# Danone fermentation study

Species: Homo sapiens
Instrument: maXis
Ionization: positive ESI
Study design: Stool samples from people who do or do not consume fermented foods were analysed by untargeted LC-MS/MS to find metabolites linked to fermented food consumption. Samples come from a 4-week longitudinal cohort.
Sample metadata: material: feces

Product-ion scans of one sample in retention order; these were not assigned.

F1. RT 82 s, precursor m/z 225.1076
85.032:8
97.992:5
99.081:6
101.999:6
105.034:10
106.037:6
111.073:7
124.062:7
126.055:7
127.075:7
141.994:6
157.061:5
159.968:4
165.049:5
174.984:4
179.983:7
183.919:6
207.062:7
209.112:6
218.961:6
223.080:4
225.110:100

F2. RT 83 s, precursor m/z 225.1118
81.033:5
105.031:9
151.074:6
157.063:6
174.096:5
178.993:4
184.977:14
190.955:5
191.075:6
191.133:6
194.026:8
198.021:5
200.974:5
207.111:10
207.145:6
208.053:7
212.067:6
215.027:4
225.108:100

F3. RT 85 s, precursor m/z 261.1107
95.050:9
139.031:9
141.162:9
144.083:9
145.074:9
147.949:6
160.024:9
160.991:7
168.108:8
169.058:6
173.013:6
185.049:7
191.003:6
193.033:7
205.997:8
217.082:10
219.017:15
237.057:8
245.129:9
245.158:8
251.070:6
261.110:100

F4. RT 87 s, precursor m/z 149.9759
105.033:100
106.036:23
118.049:7
131.981:15
139.977:5

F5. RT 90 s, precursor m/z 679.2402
139.044:3
243.099:3
274.013:3
301.125:2
336.659:2
337.053:3
337.106:68
338.113:12
339.106:2
365.136:100
366.081:3
366.137:20
367.151:8
368.133:5
452.524:2
463.568:2
505.106:2
516.210:3
524.891:2
536.085:3
592.486:2
637.559:2

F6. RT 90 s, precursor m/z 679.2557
164.085:2
167.038:2
241.957:2
250.879:3
301.080:3
337.105:55
338.112:13
365.033:2
365.091:8
365.137:100
366.137:18
367.142:3
479.334:3
535.221:2
580.560:4
590.895:2
634.280:2

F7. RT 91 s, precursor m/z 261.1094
103.053:5
105.034:6
114.055:6
120.082:7
145.077:7
159.075:7
170.056:4
170.094:5
172.950:5
183.098:6
196.944:6
196.965:6
201.158:7
207.094:5
208.102:5
215.060:5
237.067:6
238.939:4
252.911:4
259.087:6
261.111:100

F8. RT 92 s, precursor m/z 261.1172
106.036:82
107.086:54
120.083:64
120.834:97
136.089:54
149.095:59
157.053:85
173.056:80
184.140:62
205.073:51
208.880:49
243.053:54
246.072:59
259.036:100

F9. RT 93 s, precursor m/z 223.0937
81.069:3
91.052:3
95.088:3
95.947:3
105.032:5
124.039:3
130.998:2
143.078:4
159.953:3
162.047:3
171.013:2
174.982:2
175.953:2
179.046:3
182.944:2
190.962:2
191.060:3
199.037:3
205.004:3
205.122:2
206.085:3
223.095:100

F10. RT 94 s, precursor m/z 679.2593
337.056:3
337.106:59
338.097:7
365.078:2
365.138:100
366.138:13
367.135:4
416.951:2
572.995:2

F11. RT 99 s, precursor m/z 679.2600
139.042:2
144.086:4
163.075:3
189.117:3
221.071:2
221.097:3
297.699:3
335.149:2
337.021:2
337.104:47
337.159:2
338.106:12
350.127:2
354.777:3
365.046:2
365.076:4
365.137:100
366.140:22
367.139:3
381.079:2
541.038:2
568.716:2

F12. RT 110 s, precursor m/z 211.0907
79.055:5
105.033:32
114.049:6
125.005:5
126.081:4
140.967:4
147.003:4
149.061:100
150.066:8
151.041:4
153.092:6
159.815:5
161.089:4
167.114:6
171.052:6
171.793:10
186.130:5
193.127:6
194.027:4
194.994:4
195.127:4
202.038:4

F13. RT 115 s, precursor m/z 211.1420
81.038:5
105.031:35
107.086:4
119.085:4
120.832:5
126.089:4
129.093:4
133.001:4
135.082:4
137.043:4
137.070:4
139.054:5
149.060:100
150.064:11
153.092:6
169.081:3
186.953:4
189.046:4
192.101:4
193.134:39
194.130:6
211.143:67

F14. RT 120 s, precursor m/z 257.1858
84.082:9
95.049:12
105.034:7
109.099:10
125.903:13
133.038:9
134.081:12
141.060:11
160.941:11
167.066:9
191.057:9
198.130:9
205.942:7
217.055:9
226.050:12
232.005:17
238.046:9
239.181:7
240.183:8
248.083:9
255.172:10
257.185:100

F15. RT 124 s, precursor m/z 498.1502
127.040:8
133.049:30
153.054:24
154.063:8
169.050:6
170.059:8
182.055:6
185.045:8
185.081:100
186.089:8
194.059:14
197.078:8
209.078:22
227.088:16
281.103:23
299.115:8
311.119:7
317.118:22
337.104:9
347.136:11
403.086:7
498.149:65

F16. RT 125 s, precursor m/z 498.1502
87.045:7
127.039:6
133.052:17
153.055:15
154.060:8
170.054:13
185.080:100
186.086:19
194.057:6
197.082:12
209.082:15
227.089:13
251.094:11
280.022:7
281.101:29
311.120:7
317.081:10
317.122:11
337.100:15
351.103:6
427.082:5
498.151:54

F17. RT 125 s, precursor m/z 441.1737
95.006:4
136.933:4
139.078:5
146.069:3
180.000:4
185.046:3
185.090:3
233.077:15
239.054:6
249.086:4
268.086:6
271.018:4
319.180:4
320.212:4
326.089:4
334.094:13
345.134:7
364.114:7
379.089:4
396.061:4
399.082:4
441.173:100

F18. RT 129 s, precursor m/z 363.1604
119.086:12
123.045:17
126.120:12
136.110:13
149.069:13
163.074:35
164.080:17
182.044:11
184.069:11
195.053:12
212.072:12
215.023:11
217.040:17
237.131:14
246.775:15
249.945:11
259.062:14
273.070:11
282.840:17
290.093:17
329.054:11
363.164:100

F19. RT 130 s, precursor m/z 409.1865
96.042:26
164.071:19
180.038:19
180.979:20
210.040:26
213.879:22
230.018:19
238.040:19
252.998:19
268.059:19
269.080:40
282.147:24
292.089:21
327.087:28
338.020:21
338.129:19
362.280:23
365.091:22
365.138:19
365.256:18
391.195:100
407.137:28

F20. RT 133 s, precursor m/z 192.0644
117.049:2
122.045:4
128.050:10
132.045:3
146.061:100
147.062:10
148.060:3
151.035:2
151.979:3
152.966:2
159.041:3
174.010:3
174.031:4
174.054:38
175.021:2
175.055:3
192.067:15

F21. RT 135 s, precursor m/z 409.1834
97.070:5
105.036:8
149.057:6
151.095:5
187.032:5
205.004:4
237.117:5
256.085:4
257.062:5
267.120:4
288.095:5
319.988:5
321.190:5
323.114:5
335.140:4
341.084:4
347.088:5
381.675:7
390.117:5
407.114:4
407.177:13
409.184:100

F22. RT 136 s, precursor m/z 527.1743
179.001:11
181.056:14
185.038:10
217.070:12
228.058:11
238.040:9
249.034:11
273.085:11
283.159:30
326.988:14
329.092:10
334.099:10
337.058:11
337.103:43
338.114:12
348.109:14
354.089:10
470.145:13
473.039:11
496.379:11
525.160:15
527.171:100

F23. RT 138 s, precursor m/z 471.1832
99.041:2
167.025:2
201.039:3
204.077:3
226.089:3
234.089:17
235.093:2
259.077:3
261.113:7
277.105:4
280.997:2
296.076:2
309.130:2
311.077:2
334.093:3
402.250:2
438.198:2
442.085:2
468.259:2
469.170:3
469.218:3
471.183:100

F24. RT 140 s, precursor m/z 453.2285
100.980:5
139.039:5
140.070:5
148.049:7
155.077:5
172.951:7
174.116:9
178.996:7
221.128:10
275.821:6
287.211:5
313.217:9
321.101:7
334.099:7
406.660:6
414.188:6
418.023:6
435.219:23
436.231:11
440.932:7
451.244:7
453.231:100

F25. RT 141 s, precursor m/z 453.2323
126.088:9
149.060:10
180.214:12
237.119:10
246.065:10
254.147:10
259.062:9
272.060:10
281.137:11
291.764:10
306.133:13
353.058:9
364.128:10
368.213:9
377.021:10
384.655:9
406.353:10
433.832:10
435.183:10
435.225:31
451.220:34
453.227:100

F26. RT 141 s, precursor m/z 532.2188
125.066:13
177.117:12
233.073:9
247.080:13
275.093:16
283.084:10
289.159:10
293.091:10
309.078:9
311.099:9
315.092:13
319.069:12
364.129:9
370.045:9
399.081:10
400.181:11
403.151:9
473.146:69
474.153:10
475.153:13
513.992:9
532.216:100

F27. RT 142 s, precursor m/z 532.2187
149.060:13
215.019:10
216.101:8
231.072:13
242.071:10
247.104:9
254.267:9
275.089:25
282.090:9
303.115:8
330.133:8
337.107:19
349.076:8
372.853:8
400.129:10
407.058:18
472.248:8
473.144:100
474.103:11
474.147:31
475.152:10
532.215:87

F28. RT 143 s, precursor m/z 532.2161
149.055:8
157.870:7
180.999:7
206.078:7
216.081:6
217.014:8
220.038:7
249.050:7
251.143:9
256.013:7
265.095:7
321.061:7
325.108:10
327.091:8
337.115:16
407.201:7
424.059:8
442.239:8
472.227:10
473.146:100
474.149:23
532.223:82

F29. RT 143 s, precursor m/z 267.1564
82.075:3
84.081:6
84.959:5
95.050:3
124.077:5
125.023:3
135.080:3
139.079:4
147.079:5
161.052:5
170.119:3
180.083:3
183.106:4
203.061:3
209.111:5
218.049:4
249.097:4
250.144:4
251.190:3
254.036:4
258.160:3
267.157:100

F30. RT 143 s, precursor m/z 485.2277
81.067:11
166.098:8
173.082:8
180.103:9
181.106:13
182.115:25
231.125:9
233.075:8
251.124:11
261.103:9
294.151:11
363.200:11
366.987:8
405.222:9
423.162:8
423.230:100
424.224:30
425.228:10
467.069:9
483.180:8
483.228:8
485.230:38
